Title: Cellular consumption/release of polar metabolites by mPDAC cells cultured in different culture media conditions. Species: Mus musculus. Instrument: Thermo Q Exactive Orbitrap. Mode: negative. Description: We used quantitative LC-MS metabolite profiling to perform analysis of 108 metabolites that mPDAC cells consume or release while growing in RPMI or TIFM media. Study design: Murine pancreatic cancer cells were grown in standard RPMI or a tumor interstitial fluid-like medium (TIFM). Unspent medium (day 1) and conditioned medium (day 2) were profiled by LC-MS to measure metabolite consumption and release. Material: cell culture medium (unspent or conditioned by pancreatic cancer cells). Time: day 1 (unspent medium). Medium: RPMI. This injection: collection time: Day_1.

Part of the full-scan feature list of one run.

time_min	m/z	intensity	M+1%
6.85	148.051	4.0e4	-
6.85	137.987	2.3e4	-
6.85	174.963	2.2e4	-
6.85	116.961	2.0e4	-
6.87	377.051	5.7e4	-
6.87	133.047	4.9e4	-
6.87	319.079	2.6e4	-
6.87	553.888	2.1e4	-
6.87	485.137	2.0e4	-
6.87	100.934	2.0e4	-
6.87	142.918	1.9e4	-
6.87	238.110	1.8e4	-
6.89	225.066	5.1e4	-
6.89	149.044	2.8e4	-
6.89	292.202	2.1e4	-
6.89	668.079	2.0e4	-
6.89	232.028	1.9e4	-
6.91	94.984	3.9e4	-
6.91	115.004	2.9e4	-
6.91	414.878	2.0e4	-
6.91	175.062	1.8e4	-
6.93	153.062	6.9e4	-
6.93	133.036	3.1e4	-
6.93	299.071	2.9e4	-
6.93	100.041	2.5e4	-
6.93	257.927	2.3e4	-
6.93	216.033	1.8e4	-
6.95	133.047	8.4e4	-
6.95	138.989	7.5e4	-
6.95	188.038	2.5e4	-
6.95	304.087	2.2e4	-
6.95	196.049	2.1e4	-
6.95	275.937	1.9e4	-
6.95	116.051	1.8e4	-
6.97	191.033	2.7e4	-
6.97	464.170	1.9e4	-
6.99	128.031	1.4e5	-
6.99	138.017	1.9e4	-
7.01	76.971	1.2e5	-
7.01	158.062	1.8e4	-
7.05	115.034	4.5e4	-
7.05	115.004	3.7e4	-
7.05	261.000	2.9e4	-
7.05	133.040	2.2e4	-
7.05	195.028	2.0e4	-
7.07	553.841	2.5e4	-
7.07	131.011	2.0e4	-
7.07	173.047	1.9e4	-
7.07	156.068	1.8e4	-
7.09	79.031	4.5e4	-
7.09	667.990	2.6e4	-
7.11	303.003	1.9e5	-
7.11	160.028	1.9e5	-
7.11	159.540	4.7e4	-
7.11	424.037	3.8e4	-
7.11	638.157	3.5e4	-
7.11	361.970	3.4e4	-
7.11	190.011	3.0e4	-
7.13	273.885	1.1e5	-
7.13	457.958	2.6e4	-
7.13	865.158	2.5e4	-
7.15	232.979	7.0e4	-
7.15	228.971	5.2e4	-
7.15	128.029	5.0e4	-
7.15	116.026	2.6e4	-
7.15	339.202	2.4e4	-
7.15	159.481	2.4e4	-
7.15	428.841	2.3e4	-
7.15	92.470	1.8e4	-
7.17	224.025	8.6e4	-
7.17	306.016	6.3e4	-
7.17	159.536	4.9e4	-
7.17	350.363	2.5e4	-
7.19	133.049	2.0e5	-
7.19	143.917	6.9e4	-
7.19	128.044	6.0e4	-
7.19	311.171	4.3e4	-
7.19	118.817	2.9e4	-
7.19	217.036	2.6e4	-
7.19	423.932	2.5e4	-
7.19	297.155	2.5e4	-
7.19	188.478	1.8e4	-
7.19	114.578	1.8e4	-
7.19	74.218	1.8e4	-
7.19	261.093	1.8e4	-
7.21	379.981	2.1e5	19
7.21	284.079	9.4e4	-
7.21	129.033	9.2e4	-
7.21	196.905	8.2e4	-
7.21	424.074	4.7e4	-
7.21	289.095	4.6e4	-
7.21	121.005	3.3e4	-
7.21	523.371	2.8e4	-
7.21	138.371	2.5e4	-
7.21	586.763	2.0e4	-
7.21	405.977	1.9e4	-
7.21	115.935	1.8e4	-
7.21	98.807	1.8e4	-
7.21	167.009	1.8e4	-
7.23	267.113	1.9e5	-
7.23	309.016	1.0e5	-
7.23	227.962	8.0e4	-
7.23	134.050	8.0e4	-
7.23	279.062	5.8e4	-
7.23	91.001	4.6e4	-
7.23	93.008	4.4e4	-
7.23	123.298	4.2e4	-
7.23	865.182	3.1e4	-
7.23	218.006	2.7e4	-
7.23	107.017	2.6e4	-
7.23	523.383	2.6e4	-
7.23	452.093	2.2e4	-
7.23	136.086	1.9e4	-
7.25	308.019	1.5e5	13
7.25	88.005	1.2e5	-
7.25	150.018	9.8e4	-
7.25	116.072	6.9e4	-
7.25	229.042	6.9e4	-
7.25	201.041	4.6e4	-
7.25	131.046	4.5e4	-
7.25	304.007	4.2e4	-
7.25	212.019	2.9e4	-
7.25	638.130	2.7e4	-
7.25	159.478	2.6e4	-
7.25	159.597	2.6e4	-
7.25	98.812	2.3e4	-
7.25	128.692	2.2e4	-
7.25	469.740	2.0e4	-
7.25	250.853	1.9e4	-
7.27	128.040	1.7e5	-
7.27	133.057	1.0e5	-
7.27	128.051	1.0e5	-
7.27	128.020	9.6e4	-
7.27	133.069	8.5e4	-
7.27	201.115	7.8e4	-
7.27	133.037	7.2e4	-
7.27	155.035	6.6e4	-
7.27	365.138	3.9e4	-
7.27	128.057	3.6e4	-
7.27	133.042	3.4e4	-
7.27	122.976	3.0e4	-
7.27	128.015	2.7e4	-
7.27	381.977	2.6e4	-
7.27	423.935	2.4e4	-
7.27	255.983	2.2e4	-
7.27	134.060	2.1e4	-
7.27	100.005	2.1e4	-
7.27	223.023	2.0e4	-
7.27	133.012	2.0e4	-
7.27	469.731	1.8e4	-
7.29	303.999	1.3e5	-
7.29	350.361	2.3e4	-
7.31	384.998	1.8e5	16
7.31	115.004	2.8e4	-
7.31	366.986	2.5e4	-
7.31	137.025	2.4e4	-
7.33	196.024	5.9e4	-
7.33	159.538	4.2e4	-
7.35	297.000	1.0e5	-
7.35	93.009	6.7e4	-
7.35	256.088	6.0e4	-
7.35	91.008	5.8e4	-
7.35	163.083	5.8e4	-
7.35	152.979	2.3e4	-
7.35	230.968	2.0e4	-
7.35	137.968	2.0e4	-
7.35	169.851	1.8e4	-
7.37	142.984	3.5e4	-
7.37	326.911	3.3e4	-
7.37	143.072	1.9e4	-
7.39	187.074	4.6e4	-
7.39	128.981	4.0e4	-
7.39	248.080	2.4e4	-
7.39	202.670	2.2e4	-
7.39	178.967	2.1e4	-
7.39	88.153	2.0e4	-
7.39	93.997	1.9e4	-
7.41	112.986	1.2e5	-
7.41	194.097	6.2e4	-
7.41	190.956	5.0e4	-
7.41	141.987	4.2e4	-
7.41	118.967	2.7e4	-
7.41	553.846	2.2e4	-
7.43	200.954	2.5e4	-
7.43	207.101	2.3e4	-
7.43	342.122	2.3e4	-
7.45	84.991	1.6e5	-
7.45	146.047	1.2e5	-
7.45	76.971	7.6e4	-
7.45	151.064	5.9e4	-
7.45	219.965	5.1e4	-
7.45	317.998	3.3e4	-
7.45	244.961	2.6e4	-
7.45	119.036	2.6e4	-
7.45	80.975	2.6e4	-
7.45	320.014	2.3e4	-
7.45	126.020	2.3e4	-
7.45	404.889	2.3e4	-
7.45	296.943	2.2e4	-
7.45	352.860	2.1e4	-
